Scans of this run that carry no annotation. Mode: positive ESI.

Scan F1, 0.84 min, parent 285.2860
```
101.058=34.8
103.075=80.3
110.106=37.9
111.079=56.1
112.082=37.9
115.077=37.9
121.100=100.0
131.107=56.1
139.110=80.3
145.124=60.6
151.149=36.3
153.128=87.8
155.147=39.4
159.135=50.0
163.146=50.0
173.154=92.4
191.167=60.6
195.183=45.4
201.184=65.1
219.194=45.4
247.230=42.4
266.249=42.4
```

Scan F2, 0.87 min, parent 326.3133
```
95.086=7.8
101.062=5.7
109.101=4.4
111.118=4.6
117.089=4.6
121.101=4.4
129.125=4.6
137.138=4.6
139.112=6.0
155.178=4.6
165.166=4.8
182.164=4.4
187.162=4.8
250.269=5.7
260.205=5.7
265.251=8.3
267.269=17.2
268.268=4.8
284.831=4.6
285.278=100.0
286.281=20.6
303.288=15.6
```

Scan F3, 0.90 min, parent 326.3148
```
95.088=6.4
111.114=8.5
123.118=6.4
125.133=5.1
131.107=5.1
139.113=6.2
163.150=5.4
187.163=6.2
201.184=5.1
216.199=6.2
247.238=5.9
249.253=8.5
257.250=5.4
265.252=5.7
267.266=11.1
268.269=6.9
269.272=8.5
285.277=100.0
285.325=8.7
286.281=36.3
303.286=39.3
304.289=12.1
```

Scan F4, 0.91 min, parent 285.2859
```
101.058=61.7
103.074=89.7
109.099=58.8
111.081=67.6
117.090=50.0
125.097=39.7
127.149=35.3
135.117=80.9
139.110=100.0
143.106=44.1
145.121=72.0
153.126=64.7
167.143=85.2
173.148=50.0
187.170=41.1
191.176=57.3
195.171=82.3
201.179=51.4
215.201=64.7
247.239=73.5
265.255=64.7
268.265=36.8
```

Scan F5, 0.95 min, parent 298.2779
```
101.064=8.5
103.075=7.1
111.113=6.8
117.092=5.0
123.118=7.8
129.089=6.4
139.119=8.5
163.152=7.5
181.167=8.5
195.171=7.8
206.194=6.8
213.181=7.8
239.234=7.5
254.909=7.5
257.248=100.0
258.249=11.0
275.257=40.9
276.259=7.1
284.187=7.5
```

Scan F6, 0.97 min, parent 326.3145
```
97.063=6.8
109.102=15.6
111.113=6.2
117.086=6.5
125.104=6.8
137.142=6.8
149.131=6.2
159.136=7.4
191.174=6.5
201.180=6.8
218.852=7.4
223.209=6.8
229.213=7.1
267.268=10.0
268.268=11.2
285.180=6.5
285.223=5.9
285.277=100.0
285.321=5.9
286.283=11.2
303.287=22.4
304.294=6.5
```

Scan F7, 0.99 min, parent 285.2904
```
97.102=40.8
101.062=53.7
103.073=64.8
107.084=50.0
109.094=38.9
111.118=64.8
117.092=40.8
123.113=42.6
125.095=94.4
129.089=38.9
131.106=37.0
135.118=61.1
145.125=46.3
149.131=48.1
157.115=37.0
186.162=37.0
187.174=100.0
191.156=72.2
215.200=46.3
229.221=38.9
233.201=37.0
247.245=70.4
```

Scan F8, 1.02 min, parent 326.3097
```
95.083=4.8
97.061=4.8
97.126=4.4
103.073=7.1
111.118=7.8
125.095=6.2
129.089=4.8
143.115=5.1
145.122=6.0
149.135=4.6
177.162=5.5
186.200=4.6
205.182=5.3
216.898=4.8
243.234=4.8
248.240=4.6
265.254=9.2
267.268=17.3
268.266=4.8
285.280=100.0
286.281=13.1
303.288=35.7
```

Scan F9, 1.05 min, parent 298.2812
```
109.101=8.9
117.104=8.9
123.120=7.1
123.137=9.3
131.110=8.5
145.116=5.7
159.110=7.5
195.210=7.5
219.188=8.2
222.224=7.1
233.046=7.1
239.235=4.6
257.247=100.0
258.251=23.5
259.252=7.8
275.258=12.8
276.273=8.2
```

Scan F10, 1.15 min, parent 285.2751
```
93.068=5.8
97.069=5.8
101.061=13.4
103.074=12.6
107.086=9.7
111.114=11.0
113.060=5.8
117.090=6.8
135.115=12.0
137.135=5.8
139.110=14.9
146.127=5.5
149.130=14.7
153.121=5.8
165.160=5.8
167.144=9.2
177.161=14.9
181.161=7.1
231.937=7.3
243.228=7.6
261.242=8.6
285.277=100.0
```

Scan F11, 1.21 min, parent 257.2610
```
95.087=39.7
103.074=100.0
113.137=47.6
117.090=71.4
121.096=33.3
125.131=39.7
131.104=50.8
139.115=65.1
145.117=36.5
149.122=38.1
150.139=38.1
153.133=36.5
156.105=34.9
159.130=52.4
173.153=52.4
177.147=34.9
187.168=60.3
205.179=55.6
213.922=55.6
219.214=57.1
220.200=34.9
229.216=34.9
```

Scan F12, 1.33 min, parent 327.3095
```
103.074=4.8
104.082=5.4
109.102=5.4
116.078=5.4
123.113=5.4
152.148=5.6
158.924=6.2
159.139=5.6
167.179=5.9
173.151=6.8
193.197=4.8
201.180=5.1
267.270=13.5
268.280=5.6
285.278=100.0
286.281=16.1
287.285=4.8
303.293=15.5
303.345=5.6
304.292=9.9
321.298=5.6
```

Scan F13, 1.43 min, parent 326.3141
```
97.061=6.3
111.113=6.3
115.071=6.3
123.114=7.3
143.110=6.6
153.165=7.0
167.182=7.6
177.162=6.3
196.178=7.0
209.185=6.3
241.220=6.3
250.248=7.0
263.910=7.3
267.266=10.1
268.275=17.4
285.279=100.0
286.283=32.6
287.282=8.2
287.930=6.3
293.165=7.3
303.287=16.1
307.194=7.0
```

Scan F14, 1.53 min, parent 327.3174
```
95.089=9.9
125.144=9.2
135.117=8.1
139.152=7.8
149.132=6.7
159.132=6.7
165.160=7.1
177.109=8.8
187.167=7.4
195.177=6.7
199.169=7.8
215.199=14.8
236.156=6.7
244.816=8.5
267.265=26.1
268.269=7.4
280.899=7.1
285.280=100.0
286.279=56.9
303.290=19.1
304.295=10.2
325.238=6.7
```

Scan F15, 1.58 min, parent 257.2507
```
95.086=31.9
97.063=46.2
103.074=37.4
104.080=24.2
111.079=29.7
112.082=25.3
117.090=40.7
121.103=28.6
131.108=58.2
135.117=26.4
139.109=63.7
149.129=34.1
153.126=46.2
159.137=36.3
164.076=25.3
164.153=30.8
173.154=40.7
184.989=28.6
201.183=38.5
213.925=25.3
231.928=100.0
237.223=29.7
```

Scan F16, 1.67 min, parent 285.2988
```
95.083=38.6
97.100=38.6
101.058=73.7
103.074=100.0
108.091=38.6
109.098=38.6
111.120=56.2
117.090=43.9
121.102=91.3
125.094=38.6
135.116=66.7
139.109=56.2
139.154=38.6
145.120=47.4
149.133=75.5
163.147=57.9
167.144=38.6
177.163=38.6
187.169=40.3
217.927=40.3
233.207=57.9
265.257=86.0
```

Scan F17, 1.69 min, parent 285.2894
```
95.084=57.6
101.059=36.4
103.073=100.0
111.117=75.7
115.075=66.6
117.090=80.3
125.132=66.6
131.106=42.4
135.115=56.1
136.122=37.9
139.111=54.5
145.119=75.7
149.130=60.6
165.166=56.1
173.150=68.2
181.155=37.9
191.178=54.5
219.194=60.6
229.217=66.6
243.233=69.7
247.241=56.1
265.249=43.9
```

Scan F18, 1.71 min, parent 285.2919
```
99.083=24.2
101.064=24.2
103.075=100.0
104.076=21.2
110.118=20.2
111.081=31.3
125.094=45.5
129.089=32.3
135.116=22.2
139.114=22.2
143.107=38.4
144.146=25.3
153.128=27.3
159.140=38.4
164.152=27.3
167.141=59.6
187.172=24.2
201.185=25.3
215.200=38.4
219.192=23.2
223.198=24.2
243.231=33.3
```

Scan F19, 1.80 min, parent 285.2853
```
95.087=39.1
97.100=43.8
103.076=100.0
107.083=82.8
109.103=39.1
112.120=39.1
117.091=81.3
121.102=84.4
125.092=42.2
129.089=62.5
131.110=40.6
135.117=92.2
139.112=43.8
159.133=54.7
163.149=93.8
187.168=56.3
201.183=86.0
229.218=42.2
233.211=53.1
243.225=39.1
247.245=64.1
266.252=48.5
```

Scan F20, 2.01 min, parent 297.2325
```
103.077=14.2
117.091=17.3
121.100=6.8
123.119=8.5
131.108=7.5
135.124=6.4
139.109=6.4
149.117=26.1
197.193=7.1
219.223=6.8
223.079=6.8
237.217=7.1
239.234=31.5
240.239=7.5
251.236=4.4
257.245=100.0
258.252=19.7
275.263=23.0
276.260=5.4
281.049=7.1
```

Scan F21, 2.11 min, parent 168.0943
```
110.035=5.9
112.050=7.6
115.012=8.7
117.072=5.3
117.091=23.3
121.050=14.0
129.028=6.7
130.006=5.3
131.105=29.4
132.054=7.3
132.955=6.4
143.126=5.9
144.959=7.8
149.116=100.0
150.116=10.9
```

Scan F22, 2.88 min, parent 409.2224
```
128.005=7.1
129.003=5.6
129.022=8.1
131.038=19.5
149.050=9.9
154.939=5.8
157.051=10.2
163.026=5.3
167.060=12.2
175.061=7.4
185.114=7.9
191.063=6.3
203.077=5.1
219.092=5.6
237.101=8.4
247.085=100.0
248.088=11.9
265.094=34.0
266.104=7.4
283.109=4.8
363.206=13.7
367.319=4.8
```

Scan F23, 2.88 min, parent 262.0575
```
100.990=3.2
110.049=3.4
113.024=2.8
126.042=3.2
128.057=3.0
129.021=4.8
131.956=3.2
145.014=2.8
154.077=19.8
165.955=2.9
169.098=2.8
175.001=3.5
181.127=2.8
182.106=100.0
183.108=10.6
192.005=3.0
201.080=3.5
210.020=3.2
217.051=3.2
219.086=4.8
235.063=6.7
236.065=3.5
```

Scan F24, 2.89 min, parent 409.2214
```
111.011=5.8
113.029=14.1
129.023=5.4
131.039=25.0
132.042=9.5
147.039=10.5
149.048=9.7
157.052=8.8
175.064=17.0
182.105=7.5
193.075=8.3
201.082=10.2
219.090=15.1
220.103=5.4
237.099=9.2
246.071=5.6
247.085=100.0
248.089=19.0
262.050=5.6
265.094=47.2
279.109=5.6
363.204=5.6
```

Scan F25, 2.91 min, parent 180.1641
```
78.983=3.9
89.063=4.3
101.094=8.2
107.070=57.7
108.074=8.0
110.052=10.5
112.031=4.9
113.031=5.0
119.054=6.6
126.042=15.9
128.060=5.4
134.047=4.3
141.066=8.9
149.047=7.8
153.062=4.5
154.074=41.4
157.056=5.8
159.966=6.2
163.027=14.6
163.132=100.0
164.136=14.4
169.097=5.0
```

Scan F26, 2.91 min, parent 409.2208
```
113.026=5.1
129.021=6.0
131.036=11.4
138.969=5.7
147.030=5.7
151.052=7.2
167.062=6.3
175.065=9.3
193.077=10.5
201.076=7.8
219.095=5.7
220.013=6.0
247.084=100.0
247.745=5.7
248.086=22.0
265.095=44.6
266.098=10.8
323.125=6.9
330.215=6.3
363.207=15.7
```

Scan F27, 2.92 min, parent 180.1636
```
89.061=5.7
100.994=6.2
101.096=11.9
102.101=3.6
107.070=57.3
108.072=7.3
110.047=3.6
116.969=3.2
119.054=7.8
126.041=7.6
128.054=4.1
129.019=3.2
143.000=3.0
145.120=3.0
146.122=3.5
147.030=3.0
154.076=24.4
157.052=6.0
163.026=9.0
163.133=100.0
164.140=10.3
175.061=5.6
```

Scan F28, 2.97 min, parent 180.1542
```
89.058=3.2
101.097=3.3
102.094=2.7
107.070=27.3
108.048=3.4
147.047=3.2
158.962=3.3
161.014=3.7
162.906=2.9
162.988=2.7
163.027=2.9
163.132=100.0
163.167=3.4
164.138=12.6
165.135=3.6
172.995=2.7
178.055=3.2
```

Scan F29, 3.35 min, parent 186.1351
```
103.960=51.9
118.973=38.5
124.959=30.8
128.951=42.3
143.939=40.4
143.999=36.5
145.124=38.5
157.137=38.5
163.113=100.0
163.947=42.3
167.097=40.4
181.128=26.9
```

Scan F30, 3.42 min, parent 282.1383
```
108.025=7.5
127.906=5.6
153.091=5.6
163.149=6.4
177.046=6.4
223.094=100.0
224.100=16.7
247.242=6.1
280.220=3.6
```

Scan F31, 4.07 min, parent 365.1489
```
107.071=95.6
246.935=91.3
276.038=82.6
286.911=69.5
293.080=91.3
298.854=100.0
333.042=95.6
336.892=95.6
344.854=95.6
359.245=100.0
```

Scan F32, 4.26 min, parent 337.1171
```
183.107=100.0
213.009=87.5
276.025=91.7
295.170=100.0
297.058=75.0
305.242=91.7
310.920=79.2
314.054=62.5
323.282=87.5
327.402=87.5
335.208=66.7
```

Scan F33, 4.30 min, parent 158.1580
```
97.970=23.1
102.093=100.0
105.034=26.9
106.991=44.9
122.017=29.5
131.976=35.9
133.015=26.9
142.979=35.9
153.954=33.4
```

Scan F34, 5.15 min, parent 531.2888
```
91.056=3.0
104.062=2.7
107.085=6.2
111.043=4.5
117.068=4.0
119.085=100.0
120.087=20.7
129.055=2.7
133.065=9.6
135.079=6.5
171.115=2.6
177.091=3.5
235.148=2.6
243.100=4.7
244.109=3.2
263.126=17.7
264.130=3.1
307.116=4.4
308.122=3.3
397.198=5.6
398.203=4.9
411.175=9.9
```

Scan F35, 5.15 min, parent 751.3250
```
107.086=6.7
119.086=7.8
135.082=7.1
172.123=7.1
223.104=7.1
233.869=7.8
251.083=7.4
287.899=7.8
334.150=7.1
337.099=16.0
404.958=8.2
415.212=5.6
432.245=7.8
437.192=100.0
438.194=37.9
439.190=16.0
649.698=8.6
```

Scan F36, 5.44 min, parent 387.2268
```
107.048=6.1
115.058=7.5
125.989=6.5
135.079=11.9
138.086=6.8
143.058=7.5
144.057=7.5
145.064=15.6
145.102=6.5
147.079=36.1
173.095=13.3
191.107=100.0
192.110=34.0
210.098=6.5
232.088=6.8
235.099=8.5
237.146=44.2
238.152=15.6
323.153=5.4
334.281=7.8
342.918=6.8
369.204=6.8
```

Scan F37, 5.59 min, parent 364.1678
```
130.090=96.1
136.918=76.9
187.932=80.7
275.108=100.0
282.280=73.1
300.868=88.5
314.087=92.3
361.970=76.9
```

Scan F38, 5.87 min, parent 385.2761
```
138.138=45.5
141.091=100.0
152.066=50.0
176.007=45.5
182.113=81.8
183.112=43.2
227.123=52.3
249.938=38.6
258.995=45.5
269.027=34.1
284.895=52.3
323.322=52.3
333.892=45.5
341.235=31.8
346.136=43.2
```

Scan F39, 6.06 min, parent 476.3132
```
95.050=4.9
107.048=7.5
119.068=4.9
136.086=6.5
173.094=8.8
175.129=5.4
189.092=5.2
191.106=100.0
192.110=10.3
235.130=5.2
251.098=4.9
254.145=4.9
276.894=5.7
278.153=5.7
309.202=25.8
323.161=6.5
324.159=4.9
334.972=4.9
368.895=6.2
393.845=5.2
408.052=5.4
459.291=9.0
```

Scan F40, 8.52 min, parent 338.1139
```
109.094=24.0
148.121=22.9
165.919=19.8
182.913=20.8
195.941=27.1
251.089=20.8
268.262=22.9
336.250=30.2
338.110=100.0
```

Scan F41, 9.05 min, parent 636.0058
```
117.089=100.0
173.157=27.9
175.128=32.3
231.190=20.6
232.976=29.4
260.934=38.2
269.211=29.4
298.738=29.4
307.752=29.4
474.862=32.3
481.876=27.9
504.878=32.3
578.420=29.4
595.718=30.9
626.980=60.3
627.478=48.5
627.977=33.8
628.933=30.9
629.445=33.8
631.118=29.4
```

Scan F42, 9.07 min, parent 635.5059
```
115.110=52.6
117.091=57.9
129.990=50.0
173.149=68.4
266.880=68.4
296.227=76.3
357.293=65.8
362.833=63.1
412.866=57.9
433.854=68.4
460.848=50.0
466.889=57.9
487.312=57.9
601.448=55.3
626.977=100.0
627.238=52.6
627.318=57.9
627.477=71.0
629.445=63.1
629.965=52.6
633.343=60.5
633.396=65.8
```

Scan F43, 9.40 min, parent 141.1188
```
100.115=18.0
112.086=100.0
```

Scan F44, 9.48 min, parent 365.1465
```
151.095=79.2
163.074=79.2
170.105=87.5
252.868=70.8
363.238=100.0
363.299=66.7
```

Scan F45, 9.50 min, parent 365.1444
```
91.984=71.4
107.965=75.0
129.992=75.0
151.094=96.4
214.964=100.0
331.340=78.5
347.314=67.8
```

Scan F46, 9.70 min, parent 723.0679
```
117.088=49.6
151.039=23.1
173.149=43.6
181.060=18.0
208.915=23.9
231.099=16.2
231.193=16.2
233.176=41.0
260.928=17.1
292.302=16.2
300.799=18.0
310.321=16.2
377.220=18.8
439.826=17.1
702.717=18.0
714.049=19.7
715.523=17.1
716.609=18.0
717.200=17.1
717.450=18.0
720.222=19.7
721.321=100.0
```

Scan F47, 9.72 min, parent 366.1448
```
145.026=81.5
151.102=51.9
196.134=70.4
243.097=100.0
249.102=74.0
284.797=85.2
324.331=70.4
325.241=85.2
```

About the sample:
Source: Homo sapiens
Instrument: maXis
Material: skin swab
Title: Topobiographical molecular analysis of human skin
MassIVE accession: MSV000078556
